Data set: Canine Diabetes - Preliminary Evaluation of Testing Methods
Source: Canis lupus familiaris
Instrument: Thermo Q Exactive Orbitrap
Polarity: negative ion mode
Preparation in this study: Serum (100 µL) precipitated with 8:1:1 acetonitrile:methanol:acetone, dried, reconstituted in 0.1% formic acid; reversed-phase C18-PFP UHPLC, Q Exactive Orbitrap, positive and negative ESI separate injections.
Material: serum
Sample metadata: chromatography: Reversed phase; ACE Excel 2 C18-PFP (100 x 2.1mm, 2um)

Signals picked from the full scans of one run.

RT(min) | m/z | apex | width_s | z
10.88 | 315.117 | 3.4e5 | 3 | -
10.88 | 328.116 | 1.0e5 | 2 | -
10.89 | 383.134 | 1.3e5 | 2 | 1
10.91 | 187.134 | 1.7e5 | 3 | 1
10.92 | 375.184 | 2.5e5 | 10 | 1
10.92 | 165.056 | 8.8e4 | 5 | -
10.92 | 146.966 | 1.2e5 | 31 | -
10.93 | 289.106 | 4.9e5 | 2 | 1
10.93 | 351.076 | 9.4e4 | 2 | 1
10.93 | 309.171 | 8.7e4 | 2 | 1
10.95 | 397.220 | 3.5e5 | 2 | 1
10.95 | 166.087 | 3.1e5 | 2 | 1
10.95 | 365.210 | 1.9e5 | 2 | 1
10.96 | 241.144 | 1.6e5 | 2 | 1
10.96 | 88.988 | 3.4e5 | 4 | -
10.98 | 129.976 | 1.9e5 | 31 | -
10.98 | 197.963 | 9.2e4 | 30 | -
10.99 | 229.144 | 3.2e5 | 2 | 1
11.00 | 437.145 | 9.5e4 | 2 | 1
11.00 | 624.313 | 8.0e4 | 2 | -
11.02 | 119.947 | 1.4e5 | 31 | -
11.05 | 98.024 | 8.3e4 | 30 | -
11.06 | 229.144 | 2.5e5 | 2 | 1
11.07 | 365.210 | 2.2e5 | 2 | 1
11.07 | 397.220 | 4.0e5 | 2 | 1
11.07 | 447.164 | 8.3e4 | 2 | 1
11.08 | 92.007 | 3.0e5 | 253 | -
11.08 | 439.247 | 1.3e5 | 4 | 1
11.08 | 449.276 | 3.7e5 | 4 | 1
11.08 | 297.170 | 8.0e4 | 3 | 1
11.11 | 179.071 | 1.5e5 | 3 | -
11.11 | 180.079 | 1.1e5 | 3 | -
11.12 | 251.129 | 1.1e5 | 2 | 1
11.12 | 241.144 | 7.9e4 | 3 | 1
11.13 | 88.004 | 1.1e5 | 34 | -
11.13 | 95.025 | 8.0e4 | 29 | -
11.13 | 113.035 | 7.8e4 | 32 | -
11.14 | 307.130 | 1.9e5 | 2 | 1
11.14 | 190.051 | 7.4e4 | 2 | -
11.15 | 453.286 | 1.0e5 | 2 | 1
11.15 | 407.280 | 7.3e4 | 2 | 1
11.16 | 239.060 | 1.9e5 | 3 | -
11.16 | 136.052 | 2.2e5 | 32 | -
11.16 | 122.036 | 2.3e5 | 53 | -
11.16 | 148.052 | 1.2e5 | 32 | -
11.16 | 107.025 | 1.0e5 | 26 | -
11.16 | 125.036 | 9.1e4 | 32 | -
11.16 | 118.041 | 8.9e4 | 33 | -
11.16 | 108.020 | 7.5e4 | 26 | -
11.18 | 288.145 | 3.2e5 | 2 | 1
11.18 | 214.072 | 1.4e5 | 2 | 1
11.21 | 237.074 | 1.1e5 | 3 | -
11.22 | 185.118 | 2.6e5 | 6 | 1
11.22 | 125.097 | 8.5e4 | 3 | -
11.23 | 243.102 | 1.4e5 | 2 | 1
11.23 | 258.916 | 8.1e4 | 32 | -
11.24 | 180.900 | 1.1e5 | 32 | -
11.25 | 301.111 | 1.7e5 | 5 | -
11.28 | 433.280 | 4.0e5 | 2 | 1
11.28 | 227.129 | 4.2e5 | 2 | 1
11.28 | 134.036 | 1.4e5 | 33 | -
11.29 | 199.097 | 7.5e4 | 3 | -
11.30 | 288.145 | 2.8e5 | 2 | 1
11.30 | 214.072 | 2.0e5 | 2 | 1
11.30 | 171.067 | 1.4e5 | 3 | 1
11.31 | 187.134 | 1.5e5 | 3 | 1
11.32 | 290.197 | 1.3e5 | 14 | 1
11.33 | 188.951 | 8.5e4 | 4 | -
11.35 | 275.059 | 5.3e5 | 6 | 1
11.36 | 92.025 | 3.2e5 | 65 | -
11.38 | 107.044 | 1.2e5 | 23 | -
11.40 | 163.063 | 2.1e5 | 29 | -
11.40 | 157.052 | 1.1e5 | 12 | -
11.40 | 133.052 | 9.6e4 | 20 | -
11.40 | 140.047 | 8.7e4 | 25 | -
11.40 | 149.047 | 8.0e4 | 25 | -
11.41 | 349.102 | 2.2e5 | 3 | 1
11.41 | 462.069 | 1.4e5 | 2 | -
11.41 | 348.167 | 7.0e4 | 3 | -
11.41 | 400.099 | 3.9e5 | 3 | 1
11.41 | 221.082 | 3.7e5 | 2 | 1
11.41 | 324.079 | 2.7e5 | 3 | -
11.41 | 164.836 | 1.4e5 | 6 | -
11.41 | 366.050 | 1.2e5 | 3 | -
11.42 | 394.082 | 6.2e5 | 3 | 1
11.42 | 838.352 | 2.3e5 | 2 | 1
11.42 | 619.224 | 1.6e5 | 2 | 1
11.42 | 118.066 | 7.0e4 | 2 | -
11.42 | 310.129 | 3.6e5 | 2 | 1
11.42 | 389.996 | 2.1e5 | 2 | -
11.42 | 613.208 | 1.8e5 | 2 | 1
11.42 | 391.993 | 1.2e5 | 2 | -
11.42 | 832.333 | 9.7e4 | 2 | -
11.42 | 164.047 | 8.1e4 | 1 | -
11.42 | 159.067 | 7.9e4 | 24 | -
11.42 | 91.055 | 5.4e5 | 2 | -
11.42 | 362.100 | 2.1e5 | 3 | -
11.42 | 360.111 | 1.5e5 | 3 | -
11.42 | 323.085 | 1.5e5 | 3 | -
11.43 | 401.183 | 7.1e4 | 2 | -
11.43 | 410.054 | 1.5e5 | 3 | -
11.43 | 877.359 | 1.2e5 | 1 | 1
11.43 | 246.075 | 1.1e5 | 1 | -
11.43 | 98.996 | 7.7e4 | 3 | -
11.43 | 279.159 | 7.5e4 | 1 | -
11.44 | 315.181 | 2.5e5 | 2 | 1
11.44 | 658.234 | 7.9e4 | 2 | -
11.44 | 652.219 | 7.5e4 | 2 | -
11.45 | 145.052 | 2.8e5 | 18 | -
11.45 | 401.111 | 1.7e5 | 2 | -
11.45 | 152.046 | 1.0e5 | 18 | -
11.45 | 130.066 | 9.3e4 | 2 | -
11.45 | 339.112 | 5.8e5 | 2 | 1
11.45 | 186.056 | 4.5e5 | 2 | 1
11.45 | 429.007 | 7.6e4 | 1 | -
11.45 | 691.231 | 7.6e4 | 2 | 1
11.45 | 142.066 | 4.8e5 | 2 | 1
11.45 | 349.140 | 4.1e5 | 2 | 1
11.45 | 433.093 | 4.0e5 | 2 | 1
11.45 | 449.065 | 1.4e5 | 2 | 1
11.46 | 361.094 | 5.8e5 | 2 | -
11.46 | 439.109 | 3.5e5 | 2 | 1
11.46 | 255.160 | 1.9e5 | 2 | 1
11.46 | 399.122 | 1.8e5 | 2 | 1
11.46 | 363.091 | 1.8e5 | 2 | 1
11.46 | 388.113 | 1.3e5 | 2 | -
11.46 | 100.004 | 1.2e5 | 20 | -
11.46 | 501.081 | 8.7e4 | 2 | 1
11.46 | 697.246 | 7.2e4 | 1 | 1
11.47 | 132.057 | 1.1e5 | 32 | -
11.47 | 172.868 | 7.2e4 | 14 | -
11.47 | 178.949 | 7.0e4 | 54 | -
11.49 | 88.988 | 3.3e5 | 11 | -
11.49 | 125.036 | 8.8e4 | 50 | -
11.49 | 108.020 | 7.6e4 | 30 | -
11.49 | 85.004 | 5.2e5 | 153 | -
11.49 | 88.004 | 1.0e5 | 21 | -
11.50 | 164.927 | 3.2e5 | 68 | -
11.50 | 248.980 | 2.4e5 | 2 | 1
11.50 | 294.985 | 1.1e5 | 3 | -
11.50 | 243.160 | 3.6e5 | 2 | 1
11.50 | 242.943 | 3.3e5 | 72 | -
11.51 | 387.286 | 7.6e4 | 2 | 1
11.52 | 146.961 | 1.1e5 | 57 | -
11.54 | 107.025 | 1.0e5 | 19 | -
11.55 | 331.249 | 7.5e4 | 2 | 1
11.57 | 201.150 | 7.3e4 | 4 | 1
11.57 | 166.924 | 1.1e5 | 60 | -
11.58 | 310.931 | 7.7e4 | 58 | -
11.59 | 91.030 | 7.5e4 | 68 | -
11.60 | 255.160 | 7.9e4 | 6 | -
11.61 | 297.171 | 7.1e4 | 2 | 1
11.62 | 98.024 | 7.9e4 | 95 | -
11.63 | 248.090 | 1.0e5 | 2 | 1
11.65 | 253.144 | 1.6e5 | 2 | 1
11.65 | 365.210 | 1.4e5 | 4 | -
11.66 | 397.220 | 2.9e5 | 4 | 1
11.66 | 93.007 | 1.2e5 | 76 | -
11.67 | 263.900 | 1.2e5 | 2 | -
11.67 | 280.890 | 7.4e4 | 2 | -
11.68 | 265.897 | 1.2e5 | 2 | -
11.68 | 140.047 | 8.8e4 | 19 | -
11.68 | 175.062 | 7.4e4 | 20 | -
11.69 | 331.250 | 1.0e5 | 2 | 1
11.70 | 584.357 | 2.0e5 | 4 | 1
11.73 | 214.087 | 1.5e5 | 2 | 1
11.75 | 445.296 | 1.9e5 | 2 | 1
11.75 | 335.186 | 3.2e5 | 2 | 1
11.77 | 104.954 | 1.9e5 | 98 | -
11.77 | 311.186 | 1.8e5 | 2 | 1
11.78 | 193.087 | 8.7e4 | 2 | 1
11.81 | 180.973 | 3.3e5 | 99 | -
11.81 | 325.202 | 1.0e5 | 2 | 1
11.83 | 88.004 | 8.5e4 | 12 | -
11.84 | 187.134 | 1.6e5 | 10 | -
11.86 | 207.139 | 1.5e5 | 3 | 1
11.86 | 311.223 | 7.4e4 | 2 | 1
11.88 | 88.988 | 2.2e5 | 15 | -
11.88 | 201.991 | 1.5e5 | 3 | 1
11.88 | 331.249 | 1.1e5 | 2 | 1
11.90 | 307.155 | 9.1e4 | 2 | 1
11.90 | 239.165 | 1.1e5 | 2 | 1
11.92 | 119.947 | 1.4e5 | 51 | -
11.95 | 257.176 | 2.1e5 | 2 | 1
11.95 | 170.944 | 8.1e4 | 86 | -
11.95 | 314.161 | 1.8e5 | 2 | 1
11.95 | 248.960 | 1.7e5 | 99 | -
11.95 | 197.963 | 9.5e4 | 62 | -
11.95 | 240.088 | 8.8e4 | 3 | -
11.96 | 202.087 | 3.4e5 | 2 | 1
11.97 | 102.957 | 5.0e5 | 98 | -
12.01 | 309.171 | 3.7e5 | 2 | 1
12.05 | 214.087 | 2.4e5 | 2 | 1
12.08 | 265.144 | 5.5e5 | 2 | 1
12.08 | 313.238 | 7.3e4 | 2 | 1
12.10 | 177.092 | 8.9e4 | 2 | 1
12.10 | 236.142 | 8.3e4 | 2 | 1
12.11 | 361.163 | 3.5e5 | 2 | 1
12.11 | 329.152 | 1.3e5 | 2 | 1
12.11 | 221.154 | 1.3e5 | 2 | 1
12.12 | 236.105 | 1.3e5 | 2 | 1
12.12 | 273.207 | 7.3e4 | 2 | -
12.12 | 395.244 | 8.9e4 | 2 | 1
12.14 | 165.056 | 1.1e5 | 3 | -
12.14 | 88.988 | 2.1e5 | 4 | -
12.17 | 239.165 | 9.3e4 | 2 | 1
12.18 | 377.158 | 7.3e4 | 2 | 1
12.18 | 207.139 | 2.6e5 | 3 | 1
12.21 | 88.988 | 1.6e5 | 3 | -
12.23 | 88.988 | 1.5e5 | 2 | -
12.26 | 313.238 | 1.1e5 | 3 | 1
12.29 | 92.928 | 7.1e4 | 90 | -
12.33 | 435.296 | 3.0e5 | 2 | 1
12.33 | 425.268 | 9.7e4 | 2 | 1
12.35 | 93.007 | 1.1e5 | 138 | -
12.35 | 136.895 | 1.1e5 | 73 | -
12.38 | 146.939 | 4.8e5 | 184 | -
12.38 | 136.052 | 2.2e5 | 5 | 1
12.38 | 121.052 | 2.1e5 | 1 | -
12.38 | 180.900 | 1.2e5 | 100 | -
12.38 | 88.004 | 1.1e5 | 37 | -
12.38 | 258.916 | 9.3e4 | 99 | -
12.38 | 140.047 | 8.9e4 | 4 | -
12.38 | 512.299 | 8.3e4 | 3 | 1
12.42 | 378.241 | 1.7e5 | 2 | 1
12.42 | 277.181 | 7.9e4 | 4 | 1
12.42 | 309.171 | 2.2e5 | 5 | 1
12.43 | 313.238 | 1.0e5 | 2 | 1
12.44 | 146.966 | 1.4e5 | 50 | -
12.45 | 216.103 | 1.2e5 | 2 | 1
12.46 | 88.988 | 1.5e5 | 4 | -
12.48 | 271.191 | 8.0e4 | 2 | 1
12.48 | 498.263 | 2.0e5 | 2 | 1
12.48 | 90.933 | 7.6e4 | 51 | -
12.51 | 309.171 | 3.5e5 | 3 | 1
12.52 | 228.103 | 8.9e4 | 2 | 1
12.53 | 437.240 | 1.3e5 | 3 | 1
12.53 | 785.474 | 2.2e5 | 2 | 1
12.53 | 82.971 | 6.9e4 | 116 | -
12.54 | 140.986 | 1.9e5 | 334 | -
12.54 | 488.238 | 8.4e4 | 4 | -
12.55 | 654.302 | 8.5e4 | 2 | 1
12.55 | 92.007 | 2.9e5 | 98 | -
12.56 | 512.299 | 6.4e5 | 3 | 1
12.57 | 191.108 | 4.6e5 | 3 | 1
12.57 | 91.030 | 6.9e4 | 5 | -
12.59 | 90.933 | 7.1e4 | 6 | -
12.60 | 307.116 | 8.6e4 | 2 | 1
12.61 | 500.278 | 7.9e4 | 3 | 1
12.61 | 498.263 | 3.1e5 | 2 | 1
12.61 | 435.250 | 9.1e4 | 2 | 1
12.64 | 538.315 | 2.0e5 | 3 | 1
12.65 | 562.315 | 2.7e5 | 3 | 1
12.67 | 654.302 | 2.4e5 | 2 | 1
12.67 | 129.976 | 2.3e5 | 86 | -
12.68 | 576.286 | 1.7e5 | 2 | 1
12.70 | 315.254 | 3.4e5 | 2 | 1
12.72 | 412.966 | 4.6e5 | 8 | -
12.72 | 368.976 | 2.1e5 | 8 | -
12.73 | 239.129 | 1.2e5 | 2 | 1
12.74 | 261.113 | 1.9e5 | 2 | 1
12.75 | 500.278 | 1.1e5 | 2 | 1
12.76 | 361.163 | 5.7e5 | 2 | 1
12.76 | 393.101 | 1.3e5 | 2 | 1
12.76 | 329.152 | 1.2e5 | 2 | 1
12.76 | 351.134 | 9.3e4 | 2 | 1
12.79 | 313.078 | 3.1e5 | 3 | 1
12.80 | 528.285 | 8.1e4 | 3 | 1
12.80 | 606.302 | 1.2e5 | 3 | 1
12.82 | 347.184 | 1.0e5 | 2 | 1
12.83 | 285.207 | 9.0e4 | 3 | 1
12.85 | 91.030 | 8.1e4 | 9 | -
12.88 | 476.278 | 3.2e5 | 2 | 1
12.89 | 249.149 | 9.3e4 | 2 | 1
12.91 | 500.278 | 5.5e5 | 2 | 1
12.93 | 524.278 | 5.9e5 | 2 | 1
12.93 | 249.113 | 1.3e5 | 2 | 1
12.93 | 263.165 | 1.2e5 | 3 | 1
12.94 | 544.268 | 7.9e4 | 5 | -
12.95 | 351.231 | 1.5e5 | 2 | 1
12.95 | 285.207 | 1.1e5 | 2 | 1
12.95 | 383.241 | 3.0e5 | 2 | 1
12.97 | 636.261 | 1.3e5 | 3 | 1
12.97 | 632.318 | 2.9e5 | 3 | 1
12.97 | 554.302 | 2.2e5 | 3 | 1
12.97 | 121.905 | 1.5e5 | 56 | -
12.98 | 91.030 | 7.4e4 | 3 | -
12.98 | 119.907 | 4.2e5 | 61 | -
12.99 | 295.155 | 2.6e5 | 2 | 1
12.99 | 165.894 | 2.1e5 | 56 | -
12.99 | 656.318 | 1.9e5 | 3 | 1
12.99 | 578.302 | 1.3e5 | 3 | 1
13.00 | 660.262 | 8.3e4 | 3 | 1
13.00 | 293.212 | 9.3e4 | 2 | 1
13.00 | 680.318 | 7.3e4 | 3 | 1
13.04 | 544.265 | 1.5e5 | 2 | 1
13.04 | 118.924 | 8.9e4 | 38 | -
13.05 | 526.315 | 2.9e5 | 3 | 1
13.05 | 194.906 | 1.0e5 | 26 | -
13.07 | 538.315 | 7.9e4 | 3 | 1
13.07 | 174.887 | 8.1e4 | 25 | -
13.10 | 313.238 | 9.0e4 | 2 | 1
13.10 | 163.897 | 6.1e5 | 69 | -
13.10 | 164.897 | 7.7e4 | 42 | -
13.10 | 680.318 | 1.4e5 | 2 | 1
13.10 | 684.260 | 8.2e4 | 2 | 1
13.11 | 602.302 | 1.0e5 | 2 | 1
13.11 | 174.926 | 1.2e5 | 6 | 1
13.12 | 656.318 | 3.0e5 | 3 | 1
13.12 | 578.302 | 2.6e5 | 3 | 1
13.12 | 504.303 | 1.9e5 | 3 | -
13.12 | 660.261 | 1.9e5 | 3 | 1
13.12 | 528.304 | 7.7e4 | 3 | -
13.12 | 147.927 | 9.2e4 | 7 | -
13.12 | 130.936 | 8.3e4 | 5 | -
13.12 | 101.941 | 7.5e4 | 8 | -
13.13 | 636.261 | 5.1e5 | 4 | 1
13.13 | 196.025 | 8.0e4 | 4 | -
13.13 | 526.292 | 1.4e5 | 2 | 1
13.14 | 712.261 | 1.0e5 | 4 | -
13.14 | 700.305 | 8.7e4 | 4 | -
13.14 | 622.289 | 8.3e4 | 4 | -
13.14 | 265.148 | 4.1e5 | 9 | 1
13.15 | 297.153 | 1.9e5 | 25 | -
13.15 | 279.196 | 2.5e5 | 2 | 1
13.16 | 475.306 | 9.5e4 | 2 | 1
13.18 | 224.093 | 2.2e5 | 2 | 1
13.18 | 92.025 | 2.2e5 | 3 | -
13.18 | 295.228 | 1.2e5 | 2 | 1
13.19 | 266.103 | 7.5e4 | 2 | -
13.19 | 96.969 | 1.4e5 | 9 | -
13.22 | 614.346 | 3.3e5 | 2 | 1
13.23 | 277.181 | 2.1e5 | 2 | 1
13.23 | 146.966 | 1.0e5 | 22 | -
13.25 | 452.278 | 1.7e5 | 2 | 1
13.26 | 526.293 | 9.4e4 | 3 | 1
13.27 | 313.238 | 9.3e4 | 3 | 1
13.27 | 552.330 | 1.5e5 | 5 | -
13.27 | 271.228 | 1.8e5 | 2 | 1
13.27 | 96.969 | 1.4e5 | 6 | -
13.28 | 362.875 | 7.7e4 | 59 | -
13.32 | 119.947 | 9.7e4 | 22 | -
13.33 | 590.346 | 1.7e5 | 3 | 1
13.34 | 91.030 | 7.9e4 | 20 | -
13.35 | 92.007 | 2.5e5 | 187 | -
13.35 | 112.999 | 1.2e5 | 3 | -
13.35 | 118.927 | 4.2e5 | 27 | -
13.38 | 608.318 | 2.2e5 | 3 | 1
13.38 | 612.261 | 1.8e5 | 3 | 1
13.38 | 530.302 | 1.5e5 | 3 | 1
13.40 | 205.966 | 8.5e4 | 2 | -
13.40 | 311.223 | 7.7e4 | 3 | 1
13.44 | 520.265 | 7.8e4 | 3 | 1
13.46 | 231.931 | 3.7e5 | 207 | -
13.46 | 317.212 | 1.3e5 | 2 | 1
13.46 | 478.294 | 1.4e5 | 3 | 1
13.47 | 212.911 | 7.1e4 | 20 | -
13.48 | 92.025 | 2.4e5 | 24 | -
13.49 | 96.969 | 1.2e5 | 13 | -
13.49 | 174.887 | 1.2e5 | 23 | -
13.52 | 295.228 | 1.5e5 | 2 | 1
13.54 | 345.132 | 8.3e4 | 2 | 1
13.54 | 203.939 | 7.5e4 | 6 | -
13.54 | 772.476 | 7.3e4 | 2 | 1
13.54 | 309.174 | 1.1e5 | 8 | -
13.55 | 598.290 | 1.0e5 | 4 | -
13.55 | 613.263 | 4.3e5 | 4 | 1
13.56 | 480.304 | 2.6e5 | 3 | -
13.56 | 680.248 | 1.2e5 | 5 | 1
13.56 | 130.936 | 7.2e4 | 5 | -
13.56 | 688.261 | 1.5e5 | 4 | 1
13.56 | 676.306 | 1.2e5 | 5 | -
13.56 | 533.302 | 7.8e4 | 4 | 1
13.56 | 196.025 | 7.3e4 | 5 | 1
13.57 | 269.131 | 1.3e5 | 42 | -
13.58 | 614.346 | 9.5e4 | 2 | 1
13.59 | 634.333 | 7.0e4 | 4 | 1
13.60 | 295.228 | 8.2e4 | 2 | 1
13.61 | 112.999 | 1.2e5 | 14 | -
13.65 | 119.947 | 8.0e4 | 60 | -
13.68 | 353.200 | 7.2e4 | 8 | 1
13.68 | 92.025 | 2.6e5 | 8 | 1
13.68 | 99.925 | 2.5e5 | 72 | -
13.68 | 98.939 | 1.3e5 | 9 | -
13.68 | 116.895 | 8.5e4 | 9 | -
13.69 | 297.243 | 3.6e5 | 2 | 1
13.73 | 506.324 | 9.3e4 | 1 | -
13.74 | 311.168 | 4.7e5 | 29 | -
13.74 | 634.333 | 5.3e5 | 4 | 1
13.75 | 556.317 | 4.0e5 | 4 | 1
13.75 | 638.276 | 6.0e5 | 4 | 1
13.75 | 706.265 | 8.4e4 | 4 | 1
13.75 | 702.321 | 7.0e4 | 4 | -
13.75 | 506.319 | 1.1e5 | 4 | 1
13.75 | 714.277 | 8.9e4 | 4 | -
13.78 | 99.925 | 2.4e5 | 2 | -
13.78 | 312.172 | 1.0e5 | 27 | -
13.79 | 526.351 | 2.0e5 | 5 | 1
13.80 | 99.925 | 2.6e5 | 2 | -
13.81 | 116.896 | 9.7e4 | 2 | -
